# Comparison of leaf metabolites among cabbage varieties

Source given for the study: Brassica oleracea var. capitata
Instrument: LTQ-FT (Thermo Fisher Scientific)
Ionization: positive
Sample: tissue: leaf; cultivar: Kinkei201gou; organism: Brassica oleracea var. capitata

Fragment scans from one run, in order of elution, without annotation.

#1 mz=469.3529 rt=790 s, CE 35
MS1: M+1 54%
452.876 999
451.132 824
427.991 662
382.471 545
449.134 378
420.877 368
308.289 360
346.103 351
368.300 323
424.324 292
363.957 260
412.834 223
335.957 189
408.984 141
410.042 126
452.114 116
314.982 101
356.171 97
405.873 97
215.895 80
402.920 75
185.074 71
307.083 67
433.180 67
365.944 67
371.277 58
221.244 46
340.343 45
227.262 41
394.846 41

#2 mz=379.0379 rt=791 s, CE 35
311.020 999
310.131 434

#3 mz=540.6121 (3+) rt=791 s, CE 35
336.083 999
411.056 868
522.260 238
736.418 233
337.102 159
335.449 146
334.048 128
308.224 105
443.251 99
410.247 77
446.837 52
465.720 51
409.278 51
523.241 49
319.050 46
233.089 44
377.896 43
477.449 41
407.353 37
306.181 33
412.075 33
480.934 32
318.183 29
509.580 28
340.902 27
307.594 25
514.760 24
582.789 22
438.514 21
213.345 21
455.324 21
186.030 19
359.337 19
269.208 19
520.396 18
471.660 18

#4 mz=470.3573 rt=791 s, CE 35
452.150 999
453.047 882
424.006 624
411.040 272
266.016 245
442.451 244
290.219 232
308.124 232
427.353 223
349.117 172
357.393 166
461.700 160
368.020 152
241.067 132
347.143 128
289.344 115
446.312 115
377.080 109
244.082 102
273.141 94
429.228 89
341.169 83
406.115 83
425.158 79
394.983 71
455.341 71
365.395 66
260.132 56
354.883 51
352.015 48
208.106 40
350.204 39
434.915 38
315.088 36
439.254 28
221.081 23

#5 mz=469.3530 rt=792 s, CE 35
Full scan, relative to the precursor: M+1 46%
451.025 999
412.345 559
422.735 276
381.261 200
307.115 167
415.271 158
364.946 138
397.104 132
403.268 115
383.319 109
315.162 106
436.776 101
204.193 96
325.067 88
433.383 76
394.470 75
405.997 73
459.363 72
364.153 59
453.138 58
446.189 53
377.917 51
408.995 47
265.018 40
321.858 40
389.040 29
212.127 27

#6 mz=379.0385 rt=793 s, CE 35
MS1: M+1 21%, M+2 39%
310.979 999
310.000 337

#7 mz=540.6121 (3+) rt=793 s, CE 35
736.262 999
336.064 896
411.123 534
308.016 360
412.218 323
443.269 184
345.930 183
522.229 174
523.125 171
524.542 169
479.713 156
187.028 144
408.907 128
456.485 103
336.966 103
480.398 70
994.310 66
508.825 62
464.930 61
582.783 60
233.071 57
499.353 51
446.898 49
318.852 47
507.489 44
318.134 44
378.083 38
232.138 36
504.036 34
497.185 33
186.113 32
333.232 29
320.300 25
284.207 21
237.345 20
361.250 20

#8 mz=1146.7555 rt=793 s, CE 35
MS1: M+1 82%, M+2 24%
528.993 999

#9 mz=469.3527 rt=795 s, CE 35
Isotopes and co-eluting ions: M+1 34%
451.098 999
412.322 611
433.307 435
307.130 376
380.329 300
460.839 289
440.365 280
320.865 267
219.038 242
451.887 198
306.232 160
409.941 159
280.173 152
437.186 148
375.670 144
460.065 119
314.944 107
279.221 95
452.534 82
391.698 80
409.334 76
251.077 69
310.017 66
423.177 66
331.698 66
404.150 56
226.837 52
250.187 48
226.133 48
282.251 48
267.211 43

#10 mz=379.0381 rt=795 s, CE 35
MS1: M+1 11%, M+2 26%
310.959 999
309.989 312

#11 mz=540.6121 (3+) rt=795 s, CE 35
736.554 999
411.093 687
825.455 272
411.979 270
443.433 186
482.569 173
680.529 166
440.312 159
491.413 157
335.904 154
448.931 132
517.294 131
346.183 129
308.168 121
509.969 115
337.214 114
527.701 107
475.068 107
444.246 98
318.230 97
679.924 94
533.768 90
420.020 89
506.213 76
583.444 75
454.059 67
458.314 67
372.007 66
393.168 59
379.160 58
555.271 57
310.097 51
450.638 45
554.402 44
811.481 43
319.091 41

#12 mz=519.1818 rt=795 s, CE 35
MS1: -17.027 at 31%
492.655 999
505.906 774
177.989 440
430.234 425
354.331 343
501.869 285
476.814 261
501.131 256
399.854 246
484.369 210
340.158 207
325.217 182
444.441 180
384.977 178
488.215 172
404.446 147
372.914 133
345.289 133
461.222 133
398.392 123
326.277 119
259.123 113
289.359 97
260.196 90
343.971 83
277.111 81
179.130 80
316.310 60
309.086 59
450.892 31

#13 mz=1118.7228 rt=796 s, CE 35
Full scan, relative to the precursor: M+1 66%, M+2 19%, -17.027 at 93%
934.660 999

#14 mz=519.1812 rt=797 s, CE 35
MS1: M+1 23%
178.167 999
501.201 364
476.171 315
321.939 298
510.588 294
457.712 265
277.217 204
444.088 197
369.281 169
309.165 166
447.395 136
326.343 133
316.114 118
210.995 95
417.110 92
423.329 69
180.162 62
273.320 56

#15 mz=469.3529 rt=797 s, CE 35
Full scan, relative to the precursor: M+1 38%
412.470 999
451.073 736
369.065 382
227.026 266
452.326 253
337.204 219
313.986 218
308.088 218
433.408 217
432.390 203
244.810 179
370.738 174
441.153 165
395.931 145
452.934 120
394.991 117
363.171 109
400.874 108
263.932 103
239.227 94
248.829 92
382.265 90
250.937 85
424.754 72
340.342 56
445.391 54
387.721 54
325.806 51
423.498 44
235.072 40
195.010 40

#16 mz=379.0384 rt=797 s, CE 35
310.972 999
309.954 333

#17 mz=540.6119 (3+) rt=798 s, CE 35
736.309 999
411.108 509
522.736 282
448.710 274
336.134 223
443.350 204
243.305 137
509.092 132
645.295 96
345.336 75
465.191 75
409.202 73
1221.705 72
442.358 66
431.436 60
344.074 50
521.997 49
466.266 47
481.815 44
308.394 44
277.976 44
643.565 33
233.329 33
483.096 32
402.199 32
491.198 31
368.012 30
407.242 25
346.201 25
309.959 23
412.295 20
319.926 19
403.201 18
379.078 16
179.303 16
511.837 15

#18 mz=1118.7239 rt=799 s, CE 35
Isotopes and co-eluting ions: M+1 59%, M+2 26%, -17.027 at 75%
991.810 999

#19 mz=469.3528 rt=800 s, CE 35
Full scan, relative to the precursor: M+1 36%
308.180 999
451.221 895
335.829 842
441.235 731
452.299 700
459.859 580
306.928 552
354.306 541
355.860 523
337.172 476
342.015 398
394.211 370
410.964 362
325.236 339
431.183 229
382.194 186
327.364 170
370.065 150
363.962 139
241.098 129
221.142 112
441.970 107
167.165 95
361.436 91
425.024 85
279.802 80
250.090 58
438.821 54
271.269 53

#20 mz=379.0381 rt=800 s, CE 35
310.963 999
309.975 335

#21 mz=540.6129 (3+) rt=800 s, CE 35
336.026 999
736.441 823
396.184 507
411.166 481
465.054 412
639.307 325
469.832 321
378.303 294
412.965 292
491.475 273
407.327 259
521.857 255
466.115 234
309.074 219
394.505 217
526.781 172
379.131 162
346.138 138
337.305 137
310.030 133
377.127 128
512.145 110
926.459 104
233.259 86
342.235 84
443.385 78
872.554 64
297.936 61
479.361 61
345.317 61
412.128 30
265.968 30

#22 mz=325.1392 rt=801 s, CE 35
269.189 999
268.157 985
146.086 535
308.020 443
212.158 65
282.174 30
260.917 27
316.087 18
279.080 15
316.966 12

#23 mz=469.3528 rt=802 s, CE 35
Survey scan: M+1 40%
451.142 999
459.925 891
308.005 563
455.500 471
307.294 433
412.883 336
296.295 318
416.112 296
354.201 276
433.924 242
436.780 223
371.098 199
266.137 173
321.031 166
460.660 160
393.777 158
452.474 150
235.031 109
181.235 107
322.239 106
282.054 105
424.821 102
249.063 98
449.168 89
433.036 88
241.169 85
284.340 70
156.103 68
276.964 67
278.943 61
382.340 57
367.037 56
267.282 53
261.292 53
234.153 51
225.934 51

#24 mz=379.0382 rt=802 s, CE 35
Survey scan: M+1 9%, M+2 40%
310.921 999
309.933 308

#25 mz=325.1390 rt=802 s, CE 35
268.167 999
269.215 567
146.051 410
307.962 358
307.011 57
212.180 40
306.252 28
261.148 21
282.185 16
278.960 14
213.215 14
284.004 13

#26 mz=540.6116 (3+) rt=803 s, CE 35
736.306 999
411.081 659
509.830 513
308.039 267
336.057 236
582.890 225
346.137 176
465.161 154
522.141 153
421.844 148
466.182 142
337.236 133
480.094 126
994.721 126
379.039 95
345.286 86
407.179 85
412.285 84
393.344 81
374.746 66
348.024 64
936.406 60
808.345 59
317.531 58
443.292 56
481.803 54
496.280 49
377.309 41
424.445 38
523.361 36
376.194 27
330.191 26
584.386 24
456.564 21

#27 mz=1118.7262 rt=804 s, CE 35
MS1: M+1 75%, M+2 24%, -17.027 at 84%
1090.364 999

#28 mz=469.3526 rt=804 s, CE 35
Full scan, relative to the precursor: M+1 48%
451.084 999
462.673 304
336.187 278
308.137 277
345.094 242
455.528 189
451.925 187
267.167 180
307.201 170
394.072 167
340.085 166
318.190 134
354.407 130
405.158 119
366.354 118
371.065 112
235.235 103
278.244 100
399.289 97
441.995 97
421.153 93
194.192 88
424.963 86
258.322 80
215.247 69
357.066 64
252.266 60
261.045 51
290.921 49
343.304 47
214.050 46
380.303 46
249.155 36
433.131 34
302.003 34
351.042 32

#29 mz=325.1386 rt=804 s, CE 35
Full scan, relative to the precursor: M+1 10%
269.251 999
268.235 984
146.108 712
308.018 482
307.265 205
212.059 57
213.235 51
261.153 45
305.760 29
279.110 23
282.163 20
316.259 11

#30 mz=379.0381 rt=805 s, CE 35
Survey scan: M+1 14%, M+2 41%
311.056 999
310.054 395
